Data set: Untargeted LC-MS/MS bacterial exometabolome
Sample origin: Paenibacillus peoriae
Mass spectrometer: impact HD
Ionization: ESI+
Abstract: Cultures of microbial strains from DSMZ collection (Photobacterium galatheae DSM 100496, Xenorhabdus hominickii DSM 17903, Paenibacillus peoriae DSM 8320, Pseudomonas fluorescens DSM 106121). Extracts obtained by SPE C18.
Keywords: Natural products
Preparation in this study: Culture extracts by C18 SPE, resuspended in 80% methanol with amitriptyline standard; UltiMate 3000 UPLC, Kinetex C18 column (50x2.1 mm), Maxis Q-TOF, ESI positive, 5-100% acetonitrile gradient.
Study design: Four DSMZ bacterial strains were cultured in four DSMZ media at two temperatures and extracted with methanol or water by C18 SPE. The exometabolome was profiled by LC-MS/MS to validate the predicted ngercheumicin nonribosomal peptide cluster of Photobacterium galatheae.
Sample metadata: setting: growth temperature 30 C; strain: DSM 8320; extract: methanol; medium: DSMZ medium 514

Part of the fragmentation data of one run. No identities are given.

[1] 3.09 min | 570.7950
strong (>30%): 136.0385 217.1086 235.1213 245.1055 263.1185 270.1009
medium (5-30%): 120.0405 155.0484 229.1324 317.6544 337.2104 439.7233 502.2729 537.2751

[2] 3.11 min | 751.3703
strong (>30%): 261.1034 263.1188 326.1569 489.2296 751.3693
medium (5-30%): 136.0382 166.0544 169.1017 197.1007 233.1061 360.1800 392.1719 461.2353 490.2335

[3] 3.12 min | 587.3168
strong (>30%): 127.0477 155.0476 263.1187 320.1456
medium (5-30%): 70.0129 86.0492 156.0503 183.1206 240.1478 250.1341 264.1236 268.1459 325.1728 587.3174

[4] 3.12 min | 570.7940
strong (>30%): 120.0400 136.0389 155.0484 217.1087 229.1308 235.1202 245.1065 263.1183 270.1008
medium (5-30%): 70.0138 110.0287 173.0615 317.6559 439.7241

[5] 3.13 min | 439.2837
strong (>30%): 70.0135 86.0492 120.0410 183.1202 211.1181
medium (5-30%): 98.0150 110.0291 116.0294 129.0623 136.0390 155.0488 184.1225 229.1332 324.2095

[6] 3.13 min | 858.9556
strong (>30%): 337.1719 422.1936 440.2075 475.2161 525.3017 553.2975 554.2972 858.9572
medium (5-30%): 169.1005 189.0573 284.1052 355.1815 535.2819 766.4211

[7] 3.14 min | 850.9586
strong (>30%): 355.1843 422.1949 440.2069 525.2997 535.2857 553.2961 554.2994 850.9616
medium (5-30%): 169.1020 254.1293 337.1749 365.1701 423.1956 574.8056

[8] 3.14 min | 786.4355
strong (>30%): 155.0470 311.1550 396.2513 424.2480 574.8046 786.4359
medium (5-30%): 127.0475 171.0449 226.1333 254.1295 397.2541 425.2500 433.2002 575.3065

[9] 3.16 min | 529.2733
strong (>30%): 302.1333
medium (5-30%): 70.0130 86.0488 116.0296 120.0412 127.0472 129.0648 155.0487 155.0838 188.0417 200.1130 205.0709 263.1194 303.1382

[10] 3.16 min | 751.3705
strong (>30%): 136.0394 166.0553 197.1012 233.1042 261.1034 263.1186 326.1575 360.1819 489.2289 751.3699
medium (5-30%): 155.0472 169.1019 189.0586 490.2346

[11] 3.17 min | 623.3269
strong (>30%): 217.1084 245.1067 263.1188 360.1798
medium (5-30%): 70.0130 116.0296 136.0388 218.1116 235.1209 246.1106 264.1219 361.1835 477.9822 540.0031

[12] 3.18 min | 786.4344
strong (>30%): 120.0399 136.0377 155.0482 201.0970 213.0981 244.1059 311.1538 360.1774 367.2233 396.2508 424.2473 498.3193 658.3569 786.4374

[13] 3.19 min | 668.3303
strong (>30%): 199.0806 227.0785 358.1860
medium (5-30%): 70.0123 86.0487 120.0405 136.0390 217.1098 243.1119 245.1282 255.1152 261.1243 283.1261 359.1883

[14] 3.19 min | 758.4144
strong (>30%): 86.0482 227.0782 344.1689 588.3019
medium (5-30%): 70.0132 86.0121 155.0486 171.0453 201.0968 229.1300 254.1313 270.1256 756.3933 758.4116

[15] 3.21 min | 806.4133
strong (>30%): 245.0920 489.2301
medium (5-30%): 120.0406 217.1082 219.1247 246.0947 247.1228 316.1498 318.1659 392.1734 490.2335 560.2701 562.2977 806.4146

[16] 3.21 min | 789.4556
strong (>30%): 136.0381 155.0475 183.1199 211.1187 240.1485 268.1462 292.1118 339.2260 367.2223 441.3012 498.3235 559.2836 658.3574 789.4561

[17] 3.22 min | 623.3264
strong (>30%): 217.1085 245.1067 263.1191 360.1797 540.0035
medium (5-30%): 116.0302 136.0382 218.1119 235.1210 393.9594 455.9808 475.9888 477.9827 558.0151

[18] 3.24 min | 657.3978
strong (>30%): 263.1188 360.1797
medium (5-30%): 171.1178 199.1168 264.1222 361.1826
weak (<5%): 70.0129 169.1011 195.0849 197.1014 296.1797 298.1957 362.1855 459.2534

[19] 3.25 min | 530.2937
strong (>30%): 127.0477 155.0475 229.1312
medium (5-30%): 70.0136 120.0405 183.1187 217.1077 230.1346 284.1221 302.1329
weak (<5%): 86.0487 129.0626 156.0505 376.2128

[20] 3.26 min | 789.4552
strong (>30%): 136.0382 155.0484 183.1200 240.1484 268.1461 292.1122 302.1340 339.2227 367.2235 498.3239 531.2900 559.2861 658.3531 789.4550

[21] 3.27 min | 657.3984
strong (>30%): 263.1192 360.1798
medium (5-30%): 171.1180 199.1171 264.1224 361.1826
weak (<5%): 70.0133 169.1014 195.0847 197.1007 298.1955 362.1851 395.2556 459.2550

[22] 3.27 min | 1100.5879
strong (>30%): 365.2062 594.3233 595.3255 838.4528 1100.5887
medium (5-30%): 230.0892 337.2106 360.1787 366.2101 596.3271 609.3387 839.4535 871.4793 872.4819

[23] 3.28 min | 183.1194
strong (>30%): 72.0289 111.0500 181.1041
medium (5-30%): 95.0143 96.0216 98.9294 112.0521 134.9595 137.0699 138.0783 147.0555 148.0625 151.0876 163.0900

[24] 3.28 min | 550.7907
strong (>30%): 230.0898 337.2096
medium (5-30%): 70.0132 136.0383 155.0480 183.1193 213.0623 217.1083 231.0931 235.1206 245.1063 252.1128 263.1188 365.2068

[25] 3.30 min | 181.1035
strong (>30%): 111.0496 181.1040
medium (5-30%): 68.9927 95.0148 96.0227 121.0355 137.0701 147.0562 148.0648 163.0905
weak (<5%): 112.0521 138.0782 151.0876 152.0958

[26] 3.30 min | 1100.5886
strong (>30%): 365.2069 594.3236 838.4525 1100.5896
medium (5-30%): 230.0900 245.1057 337.2099 360.1799 366.2088 595.3272 609.3395 839.4554 871.4764 872.4834

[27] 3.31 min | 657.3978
strong (>30%): 263.1185 360.1799
medium (5-30%): 171.1177 197.1006 199.1167 264.1222 361.1834
weak (<5%): 70.0135 169.1021 195.0849 296.1789 298.1961 362.1854 459.2529

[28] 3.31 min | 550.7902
strong (>30%): 230.0897 337.2085
medium (5-30%): 70.0128 136.0381 155.0473 183.1205 213.0625 217.1086 231.0932 235.1205 245.1055 263.1177 326.1934 365.2076

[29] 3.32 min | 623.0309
strong (>30%): 477.9846 540.0029 623.0323
medium (5-30%): 289.9236 331.9399 351.9481 393.9590 413.9673 415.9629 455.9806 457.9736 475.9874 541.0049 558.0138

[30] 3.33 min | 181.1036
strong (>30%): 111.0494 151.0522 181.1034
medium (5-30%): 68.9935 95.0151 96.0225 112.0525 121.0365 137.0701 147.0564 148.0629 151.0901 163.0898 166.0779

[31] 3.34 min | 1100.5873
strong (>30%): 594.3242 838.4518 1100.5886
medium (5-30%): 230.0895 245.1076 263.1180 337.2090 365.2062 595.3246 596.3322 609.3406 839.4542 871.4777 872.4796

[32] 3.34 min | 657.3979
strong (>30%): 263.1184 360.1798
medium (5-30%): 171.1183 197.0996 199.1162 264.1233 361.1824
weak (<5%): 70.0134 126.0156 169.1023 195.0840 298.1945 362.1863 459.2518

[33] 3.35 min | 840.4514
strong (>30%): 136.0382 213.1338 244.1078 652.8365
medium (5-30%): 185.1351 217.1087 245.1083 376.2119 408.1823 530.7730 653.3386 734.3712 734.8715 840.4521

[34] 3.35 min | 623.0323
strong (>30%): 540.0031 623.0314
medium (5-30%): 331.9392 351.9454 393.9594 413.9675 415.9643 455.9814 475.9869 477.9839 541.0049 558.0147
weak (<5%): 289.9276 395.9536

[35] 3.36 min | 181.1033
strong (>30%): 111.0494 151.0523
medium (5-30%): 68.9924 95.0147 96.0231 98.9300 112.0520 121.0371 147.0562 148.0636 151.0901 163.0900 166.0812 181.1032

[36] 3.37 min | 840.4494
strong (>30%): 136.0380 185.1354 213.1342 244.1064 653.3372
medium (5-30%): 147.0401 217.1090 245.1065 376.2097 530.7728 652.8369 734.3770 734.8745 840.4509

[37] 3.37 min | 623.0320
strong (>30%): 477.9827 540.0033 623.0317
medium (5-30%): 289.9258 331.9385 351.9459 393.9612 413.9685 415.9640 455.9794 475.9891 541.0044 558.0140
weak (<5%): 457.9758

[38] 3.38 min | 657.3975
strong (>30%): 263.1195 360.1798
medium (5-30%): 86.0478 136.0395 171.1185 197.1015 199.1163 264.1234 361.1823 395.2560 459.2566
weak (<5%): 120.0402 169.1017 229.1302

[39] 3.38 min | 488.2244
strong (>30%): 159.0582 170.0288 302.1338
medium (5-30%): 70.0130 86.0465 116.0291 120.0415 130.0271 136.0379 158.0592 175.0870 188.0425 205.0708 329.2022

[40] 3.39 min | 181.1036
strong (>30%): 111.0499 151.0514 181.1037
medium (5-30%): 68.9924 95.0146 96.0218 98.9287 116.9446 137.0692 138.0761 147.0559 148.0634 151.0870 166.0778

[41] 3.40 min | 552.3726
strong (>30%): 183.1192 211.1181 229.1309
medium (5-30%): 70.0130 86.0489 212.1214 230.1342 324.2131 342.2272 552.3737
weak (<5%): 184.1227 306.2022 325.2164 439.2857

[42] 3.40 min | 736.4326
strong (>30%): 213.0977
medium (5-30%): 116.0290 136.0384 200.1120 213.1334 214.1011 217.1093 245.1064 263.1174 360.1796 523.2484 638.3524
weak (<5%): 120.0401 361.1849

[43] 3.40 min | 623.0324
strong (>30%): 477.9821 540.0028 558.0143 623.0317
medium (5-30%): 331.9390 393.9586 413.9656 415.9622 455.9796 475.9879 541.0052
weak (<5%): 351.9451 353.9396 457.9762

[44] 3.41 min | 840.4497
strong (>30%): 136.0385 213.1360 217.1068 244.1084 245.1084 652.8414
medium (5-30%): 173.0611 185.1355 189.0578 201.0966 227.0813 263.1181 734.8690 735.3840

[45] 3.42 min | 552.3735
strong (>30%): 183.1198 211.1183 229.1312
medium (5-30%): 70.0132 86.0488 212.1213 230.1345 324.2131 342.2251 552.3745
weak (<5%): 184.1229 306.2021 325.2171 439.2843

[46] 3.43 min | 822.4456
strong (>30%): 201.0961 217.1085 245.1062 300.1754 360.1798
medium (5-30%): 173.0972 246.1113 263.1194 301.1770 361.1820 408.1817 463.2490 523.2506 524.2541

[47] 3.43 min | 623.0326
strong (>30%): 477.9836 540.0022 623.0314
medium (5-30%): 331.9405 393.9603 413.9660 415.9623 455.9819 475.9871 541.0035 558.0148
weak (<5%): 289.9253 478.9838

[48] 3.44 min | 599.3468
strong (>30%): 263.1188 360.1794
medium (5-30%): 70.0133 120.0418 129.0626 169.1031 197.1016 229.1325 264.1218 296.1797 361.1833 444.2344 596.3339 597.3412

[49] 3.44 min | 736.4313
strong (>30%): 213.0979 263.1177 360.1784
medium (5-30%): 86.0486 116.0306 120.0397 136.0405 213.1342 214.0981 217.1092 229.1313 233.0720 245.1056 523.2534

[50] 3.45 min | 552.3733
strong (>30%): 183.1199 211.1183 229.1311
medium (5-30%): 70.0130 86.0489 212.1215 230.1339 324.2134 342.2255 552.3735
weak (<5%): 126.0152 184.1229 306.2007 439.2854

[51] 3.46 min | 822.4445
strong (>30%): 201.0952 217.1089 244.1080 245.1061 300.1754 360.1795
medium (5-30%): 173.0973 263.1198 301.1775 361.1858 463.2468 523.2545 524.2535 560.3024

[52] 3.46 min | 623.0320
strong (>30%): 477.9829 540.0020 558.0139 623.0316
medium (5-30%): 331.9397 351.9474 393.9590 413.9666 415.9626 455.9795 475.9880 541.0072
weak (<5%): 289.9254 290.9089

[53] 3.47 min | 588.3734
strong (>30%): 183.1197 211.1179 217.1087 245.1061 358.2011
medium (5-30%): 86.0485 120.0404 231.1471 246.1101 324.2133 441.3009 443.2957 471.2933 588.3745

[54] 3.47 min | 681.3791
strong (>30%): 86.0486 116.0283 187.1150 211.1195 215.1127 229.1309 330.1488
medium (5-30%): 142.0872 183.1173 187.0789 312.1386 326.1939 340.1723 439.2831

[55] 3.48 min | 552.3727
strong (>30%): 183.1199 211.1183 229.1305
medium (5-30%): 70.0131 86.0483 212.1211 230.1343 324.2135 552.3720
weak (<5%): 126.0155 184.1219 306.2006 342.2257 439.2840

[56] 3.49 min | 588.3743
strong (>30%): 183.1199 211.1181 217.1084 245.1061 358.2008
medium (5-30%): 86.0487 120.0402 231.1460 246.1096 324.2134 359.2033 441.2997 471.2927 588.3749

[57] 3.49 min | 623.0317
strong (>30%): 477.9831 540.0021 623.0320
medium (5-30%): 331.9402 351.9476 393.9608 413.9678 415.9652 455.9799 475.9882 541.0068 558.0137
weak (<5%): 289.9253 457.9769

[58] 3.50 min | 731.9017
strong (>30%): 187.1151 215.1136
medium (5-30%): 116.0288 183.1178 188.1173 211.1174 217.0589 316.1709 326.1922 431.2066 731.9028
weak (<5%): 110.0280 216.1162 530.2769

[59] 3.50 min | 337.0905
strong (>30%): 110.0285
medium (5-30%): 70.0124 84.0324 98.9313 120.0410 129.0641 130.0485 147.0780 177.0713 231.0992 244.1419 292.9658 335.1340 337.0910

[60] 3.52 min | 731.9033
strong (>30%): 187.1149 215.1131
medium (5-30%): 86.0494 116.0293 183.1205 188.1191 211.1176 216.1165 217.0570 316.1716 326.1927 431.2061
weak (<5%): 229.1326 731.9081

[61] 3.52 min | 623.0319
strong (>30%): 477.9848 540.0012 623.0319
medium (5-30%): 331.9392 351.9467 393.9610 413.9668 415.9639 455.9799 475.9886 541.0035 558.0145
weak (<5%): 289.9253 353.9411

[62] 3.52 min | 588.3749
strong (>30%): 183.1195 211.1177 217.1074 245.1057 358.2013 588.3772
medium (5-30%): 86.0487 120.0409 199.1532 231.1474 263.1186 324.2110 441.2994 471.2924

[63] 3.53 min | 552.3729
strong (>30%): 183.1189 211.1187 229.1313
medium (5-30%): 70.0130 86.0494 120.0402 129.0638 212.1199 230.1330 306.2045 324.2121 552.3746
weak (<5%): 110.0293 116.0299

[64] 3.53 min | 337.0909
strong (>30%): 110.0291
medium (5-30%): 70.0130 84.0318 86.0484 120.0399 129.0653 130.0286 130.0490 147.0773 244.1434 248.1285 290.2042 292.9678 337.0903

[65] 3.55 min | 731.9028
strong (>30%): 187.1145 215.1135
medium (5-30%): 86.0491 110.0293 116.0293 183.1218 188.1175 211.1191 216.1171 217.0565 229.1322 316.1702 326.1955 431.2055

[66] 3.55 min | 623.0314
strong (>30%): 540.0030 623.0319
medium (5-30%): 331.9389 351.9489 393.9609 413.9669 415.9630 455.9792 475.9886 477.9832 541.0053 558.0149
weak (<5%): 353.9424 457.9776

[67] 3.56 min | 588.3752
strong (>30%): 70.0132 120.0396 183.1192 211.1172 217.1077 245.1055 246.1116 263.1195 358.2000 471.2897
medium (5-30%): 86.0476 231.1470 441.2983 554.2449

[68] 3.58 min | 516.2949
strong (>30%): 125.9829 337.2386 462.2611 463.2642
medium (5-30%): 159.0837 199.1208 208.0377 209.1062 213.1381 227.1187 227.1557 319.2268 338.2429 464.2636

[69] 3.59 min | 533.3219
strong (>30%): 337.2389 462.2608
medium (5-30%): 125.9829 147.9682 208.0377 227.1196 319.2273 338.2423 463.2642 464.2626 480.2728
weak (<5%): 199.1210 213.1389 227.1546

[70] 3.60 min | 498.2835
strong (>30%): 125.9832 227.1181 319.2269 337.2384 462.2621
medium (5-30%): 159.0826 199.1218 208.0376 209.1071 213.1392 227.1541 295.2279 338.2434 463.2625

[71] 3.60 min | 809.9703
strong (>30%): 360.1799
medium (5-30%): 263.1186 361.1832
weak (<5%): 197.1002 200.1124 228.1113 264.1206 362.1842 409.2370 459.2524 462.2599 538.2824 638.3522 639.3538

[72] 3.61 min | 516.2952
strong (>30%): 125.9830 337.2386 462.2615
medium (5-30%): 159.0835 199.1207 208.0375 209.1062 213.1380 227.1190 227.1555 319.2273 338.2424 463.2650 464.2625

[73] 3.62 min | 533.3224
strong (>30%): 337.2387 462.2614 463.2649
medium (5-30%): 125.9822 147.9689 208.0379 213.1382 227.1189 319.2274 338.2427 464.2636 480.2715 484.2454
weak (<5%): 227.1565

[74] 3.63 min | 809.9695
strong (>30%): 360.1797
medium (5-30%): 263.1185 361.1828
weak (<5%): 197.1004 200.1115 228.1102 264.1216 308.1795 362.1859 459.2549 462.2628 537.3008 638.3524 639.3547

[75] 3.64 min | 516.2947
strong (>30%): 125.9830 337.2390 462.2610
medium (5-30%): 159.0838 199.1205 208.0378 209.1062 213.1376 227.1192 227.1561 319.2273 338.2417 463.2639 464.2639

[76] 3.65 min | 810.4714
strong (>30%): 360.1797
medium (5-30%): 263.1192 361.1837 638.3546
weak (<5%): 195.0843 197.1005 200.1121 228.1103 264.1212 308.1818 362.1871 459.2537 462.2630 538.2776

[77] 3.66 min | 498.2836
strong (>30%): 125.9830 213.1386 227.1202 337.2379 462.2602 463.2610
medium (5-30%): 185.1029 199.1221 208.0375 209.1068 211.1213 227.1569 319.2253 338.2425

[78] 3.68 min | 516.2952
strong (>30%): 125.9828 337.2391 462.2616 463.2650
medium (5-30%): 159.0833 199.1209 208.0370 209.1062 213.1383 227.1185 227.1549 319.2274 338.2424 464.2633

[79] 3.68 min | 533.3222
strong (>30%): 337.2391 462.2609 463.2635
medium (5-30%): 125.9826 147.9693 199.1203 208.0360 227.1191 319.2270 338.2426 352.1428 464.2642 480.2724
weak (<5%): 413.2569

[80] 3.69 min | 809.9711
strong (>30%): 360.1794
medium (5-30%): 263.1182 361.1818 554.2423 638.3506
weak (<5%): 197.0983 200.1114 228.1109 264.1215 362.1841 459.2536 462.2589 537.3035 639.3581

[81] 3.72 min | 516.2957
strong (>30%): 125.9840 227.1191 337.2390 462.2584 463.2631 464.2764
medium (5-30%): 185.1037 199.1206 208.0347 209.1038 319.2250 338.2435 465.2790 480.2750

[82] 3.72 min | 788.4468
strong (>30%): 187.1152 215.1145 229.1304
medium (5-30%): 86.0477 188.1209 230.1334 316.1728 439.2864 464.2821 530.2758 554.2368 788.4443
weak (<5%): 171.0440 779.4409

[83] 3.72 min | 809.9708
strong (>30%): 360.1785
medium (5-30%): 197.1018 228.1086 263.1175 361.1805 554.2432
weak (<5%): 183.1193 226.0956 227.0820 229.1280 244.1088 264.1224 486.2742 638.3594

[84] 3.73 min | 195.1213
strong (>30%): 111.0495
medium (5-30%): 68.9925 95.0149 96.0226 112.0526 132.9221 135.0527 150.9345 153.0688 195.1205
weak (<5%): 110.0308 125.0672 137.0363 165.0703

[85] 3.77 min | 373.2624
strong (>30%): 159.0837 213.1382 355.2509
medium (5-30%): 105.0259 107.0422 119.0444 133.0634 145.0659 147.0816 161.0994 171.0853 185.1031 199.1200 356.2543

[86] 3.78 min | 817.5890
strong (>30%): 355.2513 373.2619
medium (5-30%): 86.0499 263.1185 337.2315 356.2526 360.1792 374.2643
weak (<5%): 70.0135 197.0575 213.1344 357.2619 389.2619 391.2714

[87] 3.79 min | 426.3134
strong (>30%): 110.0291 129.0637 355.2511
medium (5-30%): 84.0323 145.0648 161.0972 207.1090 213.1404 241.1735 266.1415 279.1248 337.2388 356.2546 373.2643

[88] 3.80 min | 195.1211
strong (>30%): 111.0497
medium (5-30%): 68.9922 72.8878 90.8998 95.0159 96.0225 132.9196 135.0544 142.9153 150.9334 153.0676 195.1209
weak (<5%): 98.9297 112.0502

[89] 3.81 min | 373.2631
strong (>30%): 355.2506
medium (5-30%): 107.0415 110.0291 131.0494 133.0644 145.0646 147.0814 159.0824 199.1186 201.1385 213.1383 241.1736 261.1623 356.2505

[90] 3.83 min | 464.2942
strong (>30%): 199.1216 209.1057 227.1177 317.2122 319.2247 335.2248 337.2402 412.2753 430.2861
medium (5-30%): 158.0495 225.1390 235.1256 410.2590 428.2769

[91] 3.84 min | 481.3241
strong (>30%): 337.2393 412.2767
medium (5-30%): 158.0482 199.1212 209.1062 213.1375 227.1186 319.2281 338.2425 413.2796 430.2875
weak (<5%): 159.0828 335.2233 431.2892
